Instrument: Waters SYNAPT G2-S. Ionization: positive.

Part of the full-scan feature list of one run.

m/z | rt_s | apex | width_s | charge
235.059 | 48 | 5.0e3 | 9 | -
992.101 | 48 | 3.8e3 | 12 | -
484.554 | 48 | 3.3e3 | 15 | -
888.741 | 48 | 2.9e3 | 11 | -
887.746 | 48 | 2.7e3 | 14 | -
351.193 | 48 | 2.6e3 | 8 | -
801.689 | 48 | 2.6e3 | 11 | -
208.996 | 48 | 2.5e3 | 6 | -
217.069 | 48 | 2.5e3 | 5 | -
262.758 | 49 | 8.2e3 | 26 | -
707.482 | 49 | 8.0e3 | 20 | 1
338.688 | 49 | 7.8e3 | 16 | -
334.693 | 49 | 7.2e3 | 16 | -
320.716 | 49 | 6.8e3 | 16 | -
472.575 | 49 | 5.8e3 | 14 | -
222.020 | 49 | 5.5e3 | 11 | -
340.685 | 49 | 3.1e3 | 9 | -
611.351 | 49 | 3.0e3 | 12 | -
708.350 | 49 | 2.9e3 | 6 | -
488.549 | 49 | 2.7e3 | 6 | -
485.358 | 49 | 2.7e3 | 24 | -
617.437 | 49 | 2.5e3 | 8 | -
665.419 | 49 | 2.5e3 | 8 | -
244.787 | 49 | 2.2e3 | 8 | -
735.515 | 50 | 8.9e3 | 17 | 1
468.580 | 50 | 8.4e3 | 16 | -
990.100 | 50 | 4.8e3 | 6 | -
692.374 | 50 | 4.8e3 | 6 | -
978.122 | 50 | 4.4e3 | 10 | -
322.714 | 50 | 4.3e3 | 16 | -
763.547 | 50 | 4.3e3 | 21 | -
693.475 | 50 | 4.3e3 | 16 | -
466.583 | 50 | 4.1e3 | 14 | -
486.552 | 50 | 3.9e3 | 10 | -
960.149 | 50 | 3.8e3 | 11 | -
318.719 | 50 | 3.7e3 | 16 | -
678.403 | 50 | 3.1e3 | 6 | -
579.346 | 50 | 3.0e3 | 10 | -
924.208 | 50 | 2.8e3 | 7 | -
246.785 | 50 | 2.7e3 | 8 | -
609.339 | 50 | 2.6e3 | 7 | -
259.282 | 50 | 2.5e3 | 25 | -
205.048 | 51 | 6.4e3 | 11 | -
215.070 | 51 | 6.2e3 | 8 | -
976.125 | 51 | 5.1e3 | 9 | -
832.673 | 51 | 4.9e3 | 6 | -
974.126 | 51 | 4.6e3 | 11 | -
833.678 | 51 | 4.2e3 | 8 | -
452.607 | 51 | 3.9e3 | 18 | -
489.315 | 51 | 3.8e3 | 16 | -
173.100 | 51 | 3.8e3 | 7 | -
694.374 | 51 | 3.8e3 | 9 | -
710.347 | 51 | 3.8e3 | 4 | -
454.604 | 51 | 3.6e3 | 14 | -
636.416 | 51 | 3.5e3 | 10 | -
676.401 | 51 | 3.5e3 | 14 | -
696.369 | 51 | 3.4e3 | 7 | -
901.748 | 51 | 3.1e3 | 19 | -
958.149 | 51 | 3.0e3 | 6 | -
690.377 | 51 | 2.7e3 | 4 | -
1089.571 | 51 | 2.4e3 | 6 | -
653.364 | 51 | 1.9e3 | 6 | -
533.342 | 52 | 3.6e3 | 17 | -
489.320 | 52 | 3.4e3 | 10 | -
811.516 | 52 | 3.0e3 | 11 | -
1061.555 | 52 | 2.6e3 | 10 | -
941.614 | 52 | 2.2e3 | 9 | -
411.372 | 52 | 2.2e3 | 19 | -
665.432 | 52 | 2.1e3 | 9 | -
332.456 | 53 | 3.5e3 | 23 | -
348.325 | 53 | 2.9e3 | 25 | -
835.235 | 53 | 2.8e3 | 7 | -
969.641 | 53 | 2.7e3 | 9 | -
724.218 | 53 | 2.7e3 | 8 | -
983.273 | 53 | 2.3e3 | 8 | -
655.102 | 54 | 6.3e3 | 17 | -
677.465 | 54 | 4.3e3 | 13 | -
303.049 | 54 | 2.9e3 | 8 | -
460.478 | 54 | 2.6e3 | 28 | -
897.593 | 54 | 1.8e3 | 5 | -
612.552 | 55 | 2.5e3 | 19 | -
844.667 | 56 | 3.0e3 | 6 | -
1173.342 | 56 | 2.7e3 | 7 | -
363.371 | 56 | 2.1e3 | 6 | -
730.204 | 57 | 4.9e3 | 8 | 1
184.065 | 57 | 3.6e3 | 7 | -
752.672 | 57 | 2.2e3 | 16 | -
656.108 | 57 | 2.2e3 | 8 | -
519.137 | 57 | 1.9e3 | 4 | -
157.069 | 58 | 4.5e3 | 15 | -
851.784 | 58 | 2.7e3 | 12 | -
817.632 | 58 | 2.1e3 | 7 | -
542.564 | 58 | 2.0e3 | 14 | -
923.421 | 59 | 5.4e3 | 22 | -
824.764 | 59 | 4.8e3 | 31 | -
118.087 | 59 | 3.6e3 | 28 | -
664.460 | 59 | 2.7e3 | 9 | -
768.703 | 59 | 2.7e3 | 13 | -
708.484 | 59 | 2.3e3 | 7 | -
566.519 | 59 | 2.2e3 | 13 | -
